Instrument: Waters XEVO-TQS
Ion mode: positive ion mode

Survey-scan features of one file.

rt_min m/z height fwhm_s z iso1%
5.14 101.403 4.9e7 7 - -
5.16 757.355 3.4e7 75 - -
5.20 686.627 2.8e7 11 - -
5.25 459.775 2.9e7 26 - -
5.27 714.790 3.0e7 7 - -
5.31 709.221 3.1e7 13 - -
5.37 834.226 3.2e7 97 - -
5.39 734.120 3.4e7 34 - -
5.44 536.013 3.0e7 14 - -
5.44 686.755 2.8e7 22 - -
5.44 714.790 2.8e7 21 - -
5.48 612.377 3.6e7 30 - -
5.48 239.946 3.1e7 47 - -
5.50 714.918 3.5e7 35 - -
5.50 686.563 2.9e7 23 - -
5.52 709.221 3.0e7 11 - -
5.54 535.821 2.8e7 11 - -
5.56 326.433 3.0e7 32 - -
5.60 536.013 3.1e7 14 - -
5.60 535.885 3.0e7 23 - -
5.65 714.854 2.8e7 8 - -
5.67 734.184 3.0e7 23 - -
5.69 515.850 3.1e7 38 - -
5.71 535.757 2.8e7 10 - -
5.75 240.458 3.1e7 14 - -
5.79 834.290 3.1e7 45 - -
5.86 834.354 3.0e7 5 - -
5.90 686.947 2.9e7 10 - -
5.90 536.205 2.7e7 7 - -
5.96 709.221 3.4e7 7 - -
5.98 327.266 3.9e7 298 - -
6.02 326.433 3.1e7 17 - -
6.03 686.755 2.8e7 8 - -
6.07 240.458 2.9e7 17 - -
6.07 686.819 2.8e7 9 - -
6.09 535.693 2.7e7 9 - -
6.15 240.010 3.2e7 82 - -
6.17 535.821 2.9e7 27 - -
6.17 709.221 2.9e7 9 - -
6.17 536.141 2.8e7 10 - -
6.21 757.355 3.5e7 45 - -
6.21 714.918 2.9e7 14 - -
6.22 612.377 3.2e7 72 - -
6.22 536.013 3.0e7 80 - -
6.24 459.775 2.8e7 14 - -
6.24 694.500 2.8e7 19 - -
6.30 536.077 3.0e7 23 - -
6.32 535.757 2.8e7 25 - -
6.34 239.882 3.0e7 9 - -
6.36 326.433 3.0e7 15 - -
6.36 535.949 3.0e7 29 - -
6.40 834.354 2.8e7 8 - -
6.43 760.555 2.9e7 17 - -
6.45 760.491 3.0e7 66 - -
6.45 535.821 2.8e7 9 - -
6.45 535.885 2.8e7 23 - -
6.53 240.138 3.4e7 175 - -
6.55 686.627 2.8e7 13 - -
6.59 327.330 2.9e7 9 - -
6.59 760.811 2.8e7 8 - -
6.61 733.928 4.1e7 179 - -
6.61 734.120 3.5e7 72 - -
6.61 734.184 2.8e7 14 - -
6.62 733.864 4.1e7 179 - -
6.62 686.691 3.0e7 9 - -
6.64 687.011 3.1e7 8 - -
6.64 686.819 2.8e7 8 - -
6.66 536.077 2.9e7 15 - -
6.68 709.221 3.1e7 19 - -
6.68 239.946 3.1e7 32 - -
6.70 240.394 3.2e7 72 - -
6.70 535.821 3.0e7 8 - -
6.78 686.627 3.0e7 8 - -
6.80 240.458 3.3e7 33 - -
6.81 760.555 2.9e7 9 - -
6.83 694.500 2.8e7 8 - -
6.83 535.757 2.8e7 17 - -
6.91 760.491 3.2e7 17 - -
6.91 714.982 2.9e7 11 - -
6.93 535.949 3.3e7 22 - -
6.93 240.010 3.1e7 41 - -
6.97 536.077 3.1e7 10 - -
6.97 535.885 3.1e7 15 - -
6.97 714.790 2.7e7 11 - -
7.04 834.226 3.1e7 22 - -
7.08 126.308 4.6e7 19 - -
7.10 125.604 7.4e7 23 - -
7.10 126.244 7.0e7 24 - -
7.10 125.540 6.5e7 22 - -
7.12 125.796 9.1e7 22 - -
7.12 757.355 3.0e7 7 - -
7.12 535.821 2.9e7 22 - -
7.14 125.924 1.0e8 23 - -
7.14 126.116 9.7e7 22 - -
7.14 125.860 9.4e7 23 - -
7.14 125.988 9.4e7 23 - -
7.14 126.052 9.3e7 23 - -
7.14 125.732 8.7e7 23 - -
7.14 126.180 8.7e7 23 - -
7.14 125.668 8.3e7 22 - -
7.16 125.476 5.3e7 18 - -
7.18 686.563 3.1e7 141 - -
7.18 686.627 3.0e7 8 - -
7.21 326.433 3.0e7 14 - -
7.29 515.850 3.2e7 39 - -
7.29 834.290 2.9e7 9 - -
7.31 239.946 3.2e7 39 - -
7.31 760.491 3.0e7 13 - -
7.35 757.355 3.0e7 8 - -
7.46 327.330 3.0e7 8 - -
7.58 535.821 2.8e7 6 - -
7.60 834.354 2.7e7 6 - -
7.63 326.433 3.1e7 19 - -
7.69 612.377 3.2e7 86 - -
7.71 709.221 3.5e7 13 - -
7.71 327.330 3.0e7 6 - -
7.73 459.775 3.1e7 37 - -
7.73 834.290 2.9e7 13 - -
7.77 535.949 3.1e7 93 - -
7.79 240.458 2.9e7 18 - -
7.90 714.918 2.9e7 26 - -
7.90 686.627 2.9e7 66 - -
7.90 834.290 2.8e7 10 - -
7.92 714.790 2.9e7 21 - -
8.00 686.691 2.9e7 27 - -
8.03 686.883 2.9e7 9 - -
8.09 612.441 2.8e7 19 - -
8.13 536.077 3.0e7 29 - -
8.15 757.355 3.1e7 107 - -
8.17 734.184 2.8e7 14 - -
8.20 834.290 2.9e7 24 - -
8.26 686.819 2.8e7 50 - -
8.38 326.433 2.9e7 15 - -
8.41 240.458 2.9e7 11 - -
8.43 535.885 3.2e7 82 - -
8.55 536.141 3.0e7 18 - -
8.57 240.010 3.4e7 144 - -
8.59 760.555 3.0e7 19 - -
8.60 709.221 3.4e7 47 - -
8.60 459.775 3.0e7 18 - -
8.62 714.982 2.7e7 10 - -
8.66 612.377 2.9e7 15 - -
8.68 536.013 3.0e7 88 - -
8.72 714.918 3.0e7 17 - -
8.78 686.883 2.8e7 11 - -
8.78 612.441 2.8e7 8 - -
8.80 536.141 2.9e7 11 - -
8.83 535.757 2.8e7 15 - -
8.85 239.882 2.9e7 10 - -
8.89 326.433 2.9e7 10 - -
8.91 714.854 2.9e7 15 - -
8.91 834.290 2.7e7 17 - -
9.02 686.563 3.0e7 43 - -
9.02 686.627 2.9e7 8 - -
9.02 327.330 2.7e7 13 - -
9.06 459.775 2.9e7 27 - -
9.10 536.077 3.0e7 47 - -
9.10 536.013 2.9e7 10 - -
9.14 612.377 3.3e7 15 - -
9.14 714.854 3.2e7 14 - -
9.14 714.918 3.2e7 19 - -
9.14 714.790 2.8e7 9 - -
9.16 535.757 2.9e7 21 - -
9.18 535.949 3.2e7 9 - -
9.21 535.821 3.0e7 39 - -
9.29 240.458 3.1e7 15 - -
9.31 239.946 3.2e7 29 - -
9.33 331.555 3.1e7 8 - -
9.42 536.013 3.1e7 38 - -
9.44 714.854 2.8e7 11 - -
9.46 535.949 2.9e7 7 - -
9.52 694.500 3.1e7 25 - -
9.61 686.755 3.2e7 9 - -
9.63 686.691 3.0e7 11 - -
9.67 239.946 2.9e7 8 - -
9.75 834.290 3.0e7 25 - -
9.79 535.821 3.1e7 26 - -
9.80 686.755 2.7e7 9 - -
